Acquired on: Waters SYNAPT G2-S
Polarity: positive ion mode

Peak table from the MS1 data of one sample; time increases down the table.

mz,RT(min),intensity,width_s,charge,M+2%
592.139,12.79,5.6e2,5,-,-
552.645,12.79,5.5e2,3,-,-
732.454,12.79,5.0e2,4,-,-
284.299,12.79,4.7e2,11,-,-
102.955,12.79,4.3e2,17,-,-
613.069,12.79,4.2e2,22,-,-
263.240,12.79,4.1e2,11,-,-
215.129,12.79,3.3e2,2,-,-
920.718,12.79,3.1e2,2,-,-
225.116,12.79,3.0e2,5,-,-
180.116,12.79,2.8e2,2,-,-
526.441,12.79,2.7e2,8,-,-
321.245,12.80,4.3e2,3,-,-
901.707,12.80,4.2e2,7,-,-
117.071,12.80,3.1e2,24,-,-
678.485,12.80,2.9e2,2,-,-
733.464,12.81,5.5e2,6,-,-
761.599,12.81,4.4e2,12,-,-
691.502,12.81,4.3e2,6,-,-
305.251,12.81,3.9e2,9,-,-
570.466,12.81,3.6e2,7,-,-
723.387,12.81,3.3e2,3,-,-
659.490,12.81,2.9e2,2,-,-
277.217,12.81,2.7e2,2,-,-
904.748,12.81,4.6e2,11,-,-
351.105,12.81,4.3e2,24,-,-
689.431,12.81,4.1e2,4,1,-
707.412,12.81,3.8e2,4,-,-
621.408,12.81,3.7e2,9,-,-
199.182,12.81,2.8e2,3,-,-
327.235,12.81,2.8e2,7,-,-
719.542,12.81,2.8e2,8,-,-
457.295,12.81,2.7e2,4,-,-
948.402,12.81,2.4e2,2,-,-
235.172,12.81,5.6e2,19,-,-
645.410,12.81,5.2e2,6,-,-
824.335,12.81,3.9e2,26,-,-
499.347,12.81,3.7e2,3,-,-
663.475,12.81,3.6e2,8,-,-
442.308,12.81,3.5e2,14,-,-
301.146,12.81,3.4e2,19,-,-
365.208,12.81,3.3e2,2,-,-
467.235,12.81,2.8e2,3,-,-
105.034,12.81,2.6e2,6,-,-
114.093,12.81,2.4e2,2,-,-
218.109,12.81,2.3e2,3,-,-
600.374,12.82,5.0e2,3,-,-
469.367,12.82,3.6e2,2,-,-
848.433,12.82,2.9e2,2,-,-
551.351,12.82,2.6e2,6,-,-
165.993,12.83,4.9e2,22,-,-
169.147,12.83,3.2e2,19,-,-
576.111,12.83,3.0e2,6,-,-
664.470,12.83,2.6e2,2,-,-
825.441,12.83,2.4e2,7,-,-
281.056,12.83,2.4e2,6,-,-
217.108,12.84,5.2e2,35,-,-
233.080,12.84,3.9e2,3,-,-
435.204,12.84,3.9e2,6,-,-
214.111,12.84,3.4e2,13,-,-
842.466,12.84,2.7e2,4,-,-
818.379,12.84,2.6e2,9,-,-
429.248,12.84,2.5e2,6,-,-
469.359,12.84,2.4e2,8,-,-
598.427,12.84,6.1e2,7,1,-
170.098,12.84,4.6e2,8,-,-
285.099,12.84,4.2e2,4,-,-
577.380,12.84,3.5e2,6,-,-
373.192,12.84,2.7e2,7,-,-
128.120,12.84,2.7e2,12,-,-
329.194,12.84,2.6e2,4,-,-
460.854,12.84,2.6e2,3,-,-
123.077,12.84,2.5e2,6,-,-
577.213,12.85,6.2e2,5,-,-
760.591,12.85,5.7e2,6,-,-
399.333,12.85,3.7e2,10,-,-
427.287,12.85,3.5e2,5,-,-
152.084,12.85,3.3e2,8,-,-
457.271,12.85,3.0e2,8,-,-
277.267,12.86,5.1e2,5,-,-
115.965,12.86,4.6e2,25,-,-
719.533,12.86,4.5e2,7,-,-
166.099,12.86,4.1e2,8,-,-
250.181,12.86,4.1e2,10,-,-
192.163,12.86,4.0e2,12,-,-
929.719,12.86,3.7e2,13,-,-
229.147,12.86,3.2e2,6,-,-
317.254,12.86,2.5e2,7,-,-
703.519,12.86,2.5e2,8,-,-
737.571,12.86,2.3e2,8,-,-
215.107,12.89,6.1e2,13,-,-
709.580,12.89,5.6e2,20,-,-
113.965,12.89,5.3e2,12,-,-
99.969,12.89,5.2e2,10,-,-
219.138,12.89,5.1e2,14,-,-
208.158,12.89,4.7e2,8,-,-
113.108,12.89,4.0e2,11,-,-
150.090,12.89,3.6e2,12,-,-
484.262,12.89,3.5e2,35,-,-
241.123,12.89,3.1e2,10,-,-
160.089,12.89,2.7e2,22,-,-
659.492,12.89,2.5e2,8,-,-
554.400,12.90,5.4e2,5,-,-
733.554,12.90,4.4e2,10,-,-
746.541,12.90,3.1e2,15,-,-
665.023,12.90,3.0e2,26,-,-
732.561,12.92,4.9e2,8,-,-
692.508,12.92,3.9e2,10,-,-
947.404,12.92,2.7e2,10,-,-
483.377,12.93,5.0e2,10,-,-
716.564,12.93,4.7e2,20,1,-
510.372,12.93,4.6e2,4,-,-
277.218,12.93,2.6e2,7,-,-
706.493,12.93,2.6e2,9,-,-
928.709,12.94,6.2e2,14,-,-
688.533,12.94,5.6e2,5,1,-
479.281,12.94,2.6e2,7,-,-
385.160,12.96,4.6e2,4,-,-
928.721,12.96,4.2e2,14,-,-
280.267,12.96,3.2e2,7,-,-
659.316,12.96,3.0e2,3,-,-
550.361,12.96,3.0e2,4,-,-
193.111,12.96,2.7e2,18,-,-
804.624,12.96,2.4e2,4,-,-
649.345,12.97,3.6e2,9,-,-
220.123,12.97,2.9e2,8,-,-
612.443,12.97,2.7e2,4,-,-
752.603,12.97,2.3e2,19,-,-
663.463,12.98,5.6e2,10,-,-
270.105,12.98,5.4e2,4,-,-
283.084,12.98,3.1e2,2,-,-
654.358,12.98,2.6e2,4,-,-
229.144,12.98,2.5e2,7,-,-
123.093,12.98,6.1e2,32,-,-
338.345,12.98,4.2e2,6,-,-
83.061,12.98,3.9e2,14,-,-
413.295,12.98,3.6e2,7,-,-
263.240,12.98,3.5e2,8,-,-
427.311,12.98,3.3e2,11,-,-
135.080,12.98,3.2e2,17,-,-
291.235,12.98,3.1e2,4,-,-
125.072,12.98,2.9e2,23,-,-
81.045,12.98,2.8e2,13,-,-
154.119,12.98,2.4e2,15,-,-
947.747,12.99,4.3e2,2,-,-
615.462,12.99,3.5e2,20,-,-
521.391,12.99,3.1e2,14,-,-
233.076,12.99,3.1e2,11,-,-
429.096,12.99,2.9e2,22,-,-
880.775,12.99,2.7e2,7,-,-
270.284,12.99,2.6e2,13,-,-
137.085,13.00,6.0e2,4,-,-
606.477,13.00,5.9e2,10,-,-
658.483,13.00,4.3e2,12,-,-
154.099,13.00,4.2e2,3,-,-
421.239,13.00,4.1e2,6,-,-
865.716,13.00,3.9e2,11,-,-
466.346,13.00,3.6e2,4,-,-
327.258,13.00,3.4e2,6,-,-
614.496,13.00,3.2e2,3,-,-
429.269,13.00,3.0e2,4,-,-
521.327,13.00,3.0e2,5,-,-
167.989,13.00,2.8e2,7,-,-
399.279,13.00,2.6e2,4,-,-
469.336,13.00,2.5e2,7,-,-
575.116,13.01,5.2e2,5,-,-
441.272,13.01,4.0e2,7,-,-
537.364,13.01,3.5e2,11,-,-
354.292,13.01,3.4e2,8,-,-
199.183,13.01,2.8e2,4,-,-
561.239,13.01,2.8e2,15,-,-
335.132,13.02,5.6e2,8,-,-
350.258,13.02,4.4e2,5,-,-
483.381,13.02,4.1e2,5,-,-
218.158,13.02,3.7e2,36,-,-
920.718,13.02,3.6e2,20,-,-
137.109,13.02,2.7e2,17,-,-
818.378,13.02,2.3e2,7,-,-
708.569,13.03,5.7e2,4,-,-
719.536,13.03,4.4e2,8,-,-
577.383,13.03,4.4e2,3,-,-
327.236,13.03,3.4e2,6,-,-
429.250,13.03,3.0e2,13,-,-
535.257,13.03,2.9e2,5,-,-
215.129,13.03,2.9e2,28,-,-
519.414,13.04,4.0e2,10,-,-
530.378,13.04,2.8e2,5,-,-
352.346,13.04,2.4e2,12,-,-
903.737,13.05,6.0e2,13,-,-
495.396,13.05,4.8e2,4,-,-
229.123,13.05,4.8e2,14,-,-
701.425,13.05,3.7e2,3,-,-
295.206,13.05,3.4e2,37,-,-
788.624,13.05,2.7e2,12,-,-
705.521,13.06,5.2e2,6,-,-
183.116,13.06,4.0e2,14,-,-
789.621,13.06,3.6e2,18,-,-
473.354,13.06,3.5e2,5,-,-
311.298,13.06,3.4e2,8,-,-
1020.800,13.06,3.2e2,9,-,-
85.076,13.06,3.1e2,10,-,-
451.180,13.06,2.9e2,8,-,-
282.284,13.06,2.6e2,12,-,-
728.527,13.07,4.9e2,7,-,-
677.478,13.07,4.4e2,8,-,-
174.080,13.07,4.1e2,13,-,-
146.982,13.07,3.6e2,29,-,-
607.482,13.07,3.4e2,13,-,-
206.106,13.07,3.2e2,19,-,-
344.323,13.07,3.1e2,4,-,-
489.330,13.07,2.8e2,5,-,-
822.662,13.07,2.5e2,19,-,-
161.097,13.07,2.3e2,8,-,-
122.965,13.10,4.1e2,10,-,-
146.073,13.10,3.9e2,24,-,-
233.153,13.10,3.8e2,10,-,-
371.262,13.10,3.6e2,13,-,-
135.068,13.10,3.4e2,8,-,-
139.088,13.10,3.4e2,12,-,-
140.995,13.10,2.9e2,12,-,-
607.401,13.10,2.8e2,17,-,-
232.122,13.10,2.7e2,11,-,-
665.526,13.10,2.7e2,9,-,-
187.100,13.12,4.7e2,11,-,-
217.107,13.12,4.0e2,11,-,-
150.067,13.12,2.9e2,8,-,-
191.095,13.12,2.7e2,9,-,-
271.157,13.12,2.4e2,7,-,-
744.591,13.13,4.2e2,4,-,-
606.973,13.13,3.5e2,4,-,-
132.057,13.15,4.3e2,18,-,-
490.223,13.15,4.1e2,24,-,-
396.214,13.15,4.1e2,7,-,-
774.608,13.15,3.3e2,13,-,-
219.176,13.15,2.9e2,7,-,-
479.282,13.15,2.8e2,7,-,-
142.100,13.15,2.4e2,7,-,-
684.501,13.17,4.3e2,7,-,-
610.194,13.17,3.4e2,8,-,-
675.524,13.17,2.8e2,8,-,-
427.253,13.17,5.3e2,4,-,-
235.172,13.17,4.5e2,12,-,-
885.733,13.17,4.2e2,15,1,-
947.398,13.17,4.2e2,18,-,-
419.321,13.17,3.8e2,10,-,-
701.426,13.17,3.6e2,2,-,-
293.114,13.17,3.6e2,9,-,-
193.111,13.17,3.5e2,5,-,-
731.588,13.17,3.5e2,12,-,-
164.084,13.17,3.5e2,3,-,-
367.266,13.17,3.2e2,6,-,-
775.607,13.17,3.0e2,23,-,-
752.087,13.17,2.8e2,15,-,-
285.246,13.17,2.6e2,7,-,-
162.080,13.17,2.4e2,8,-,-
793.522,13.18,3.4e2,6,-,-
369.359,13.18,2.4e2,6,-,-
111.081,13.18,3.1e2,4,-,-
282.282,13.18,2.7e2,4,-,-
133.077,13.18,2.5e2,3,-,-
606.983,13.19,5.7e2,7,-,-
443.228,13.19,5.6e2,4,-,-
700.563,13.19,5.3e2,3,-,-
377.331,13.19,5.0e2,14,-,-
719.543,13.19,5.0e2,3,-,-
884.687,13.19,4.0e2,3,-,-
99.969,13.19,3.4e2,9,-,-
706.525,13.19,3.1e2,5,-,-
823.668,13.19,2.9e2,3,-,-
243.140,13.19,2.5e2,8,-,-
138.067,13.20,3.3e2,23,-,-
158.098,13.20,2.9e2,4,-,-
744.597,13.20,2.9e2,3,-,-
495.450,13.20,2.8e2,4,-,-
137.966,13.20,2.5e2,2,-,-
136.076,13.20,2.5e2,7,-,-
469.362,13.20,2.5e2,2,-,-
305.250,13.20,3.8e2,4,-,-
135.079,13.20,3.6e2,8,-,-
228.128,13.20,2.8e2,7,-,-
736.558,13.20,2.6e2,5,-,-
822.664,13.20,2.5e2,5,-,-
576.113,13.20,2.5e2,9,-,-
640.472,13.21,5.0e2,6,1,-
818.371,13.21,4.2e2,7,-,-
570.466,13.21,3.5e2,13,-,-
230.143,13.21,3.5e2,11,-,-
177.079,13.21,3.1e2,6,-,-
593.358,13.21,2.8e2,6,-,-
451.180,13.21,2.8e2,5,-,-
499.345,13.21,2.7e2,14,-,-
301.146,13.21,2.4e2,4,-,-
221.155,13.21,2.4e2,15,-,-
351.104,13.21,2.4e2,6,-,-
700.574,13.21,4.4e2,9,-,-
354.291,13.21,4.3e2,16,-,-
736.572,13.21,3.8e2,38,-,-
309.209,13.21,3.4e2,6,-,-
824.334,13.21,3.4e2,7,-,-
368.431,13.21,3.2e2,9,-,-
475.307,13.21,2.8e2,12,-,-
482.413,13.22,4.0e2,4,-,-
663.441,13.22,3.0e2,3,-,-
506.195,13.22,2.9e2,19,-,-
864.702,13.22,2.8e2,6,-,-
165.071,13.23,3.2e2,7,-,-
273.172,13.23,3.1e2,8,-,-
677.478,13.23,3.0e2,5,-,-
905.748,13.23,2.6e2,4,-,-
253.072,13.24,4.1e2,2,-,-
435.206,13.24,4.0e2,13,-,-
973.458,13.24,3.5e2,6,-,-
483.377,13.24,2.8e2,15,-,-
226.048,13.25,4.3e2,7,-,-
240.064,13.25,4.3e2,3,-,-
685.449,13.25,3.8e2,18,-,-
865.712,13.25,3.1e2,9,-,-
469.334,13.25,3.0e2,4,-,-
523.480,13.25,2.9e2,13,-,-
509.464,13.25,2.4e2,8,-,-
686.552,13.26,5.2e2,12,-,-
268.096,13.26,4.9e2,4,-,-
105.954,13.26,4.9e2,31,-,-
719.532,13.26,4.3e2,19,-,-
191.095,13.26,3.0e2,8,-,-
523.347,13.26,2.9e2,7,-,-
678.486,13.26,2.8e2,11,-,-
989.428,13.26,2.3e2,2,-,-
144.985,13.26,6.1e2,8,-,-
217.108,13.26,5.1e2,21,-,-
123.068,13.26,4.6e2,7,-,-
193.147,13.26,4.3e2,7,-,-
468.397,13.26,3.8e2,9,-,-
747.570,13.26,3.8e2,17,-,-
169.147,13.26,3.7e2,5,-,-
256.134,13.26,3.1e2,22,-,-
697.453,13.26,2.9e2,6,-,-
399.312,13.26,2.6e2,7,-,-
139.099,13.27,5.6e2,7,-,-
519.343,13.27,4.5e2,11,-,-
176.106,13.27,3.7e2,5,-,-
164.084,13.27,3.3e2,8,-,-
270.283,13.27,3.3e2,13,-,-
68.050,13.27,2.9e2,22,-,-
675.528,13.27,2.9e2,5,-,-
138.067,13.27,2.6e2,20,-,-
371.235,13.27,2.5e2,6,-,-
656.545,13.31,6.2e2,7,-,-
164.096,13.31,6.1e2,10,-,-
241.123,13.31,5.5e2,8,-,-
214.111,13.31,5.4e2,6,-,-
164.120,13.31,5.3e2,9,-,-
70.065,13.31,5.2e2,9,-,-
120.056,13.31,4.7e2,7,-,-
97.970,13.31,4.6e2,12,-,-
235.171,13.31,4.6e2,9,-,-
904.739,13.31,4.0e2,9,-,-
81.045,13.31,3.8e2,52,-,-
606.977,13.31,3.8e2,10,-,-
196.159,13.31,3.5e2,10,-,-
745.608,13.31,3.5e2,8,-,-
128.119,13.31,3.3e2,11,-,-
150.068,13.31,3.2e2,6,-,-
159.068,13.31,3.2e2,24,-,-
227.107,13.31,3.2e2,31,-,-
160.088,13.31,3.0e2,8,-,-
322.184,13.31,3.0e2,7,-,-
125.072,13.31,2.9e2,13,-,-
122.965,13.31,2.9e2,13,-,-
177.079,13.31,2.6e2,5,-,-
774.594,13.31,2.4e2,6,-,-
931.775,13.33,6.0e2,21,-,-
174.079,13.33,4.0e2,10,-,-
490.222,13.33,3.7e2,3,-,-
541.328,13.33,3.2e2,10,-,-
419.245,13.33,2.8e2,6,-,-
692.509,13.33,2.4e2,10,-,-
947.766,13.33,2.4e2,13,-,-
427.287,13.34,4.3e2,18,-,-
99.969,13.34,4.1e2,7,-,-
948.753,13.35,5.6e2,19,-,-
701.424,13.35,4.7e2,5,-,-
152.102,13.35,3.8e2,10,-,-
613.069,13.35,3.0e2,7,-,-
162.092,13.35,2.7e2,8,-,-
225.114,13.35,2.6e2,7,-,-
228.272,13.36,4.9e2,21,-,-
335.130,13.36,3.8e2,5,-,-
233.076,13.36,3.5e2,8,-,-
135.093,13.36,2.9e2,11,-,-
203.110,13.36,2.9e2,4,-,-
902.710,13.36,5.7e2,36,-,-
693.465,13.36,4.6e2,5,-,-
665.027,13.36,4.2e2,6,2,-
125.092,13.36,4.0e2,4,-,-
751.588,13.36,3.8e2,2,-,-
419.322,13.36,3.6e2,21,-,-
719.541,13.36,3.5e2,8,-,-
166.099,13.36,3.4e2,27,-,-
519.348,13.36,3.3e2,6,-,-
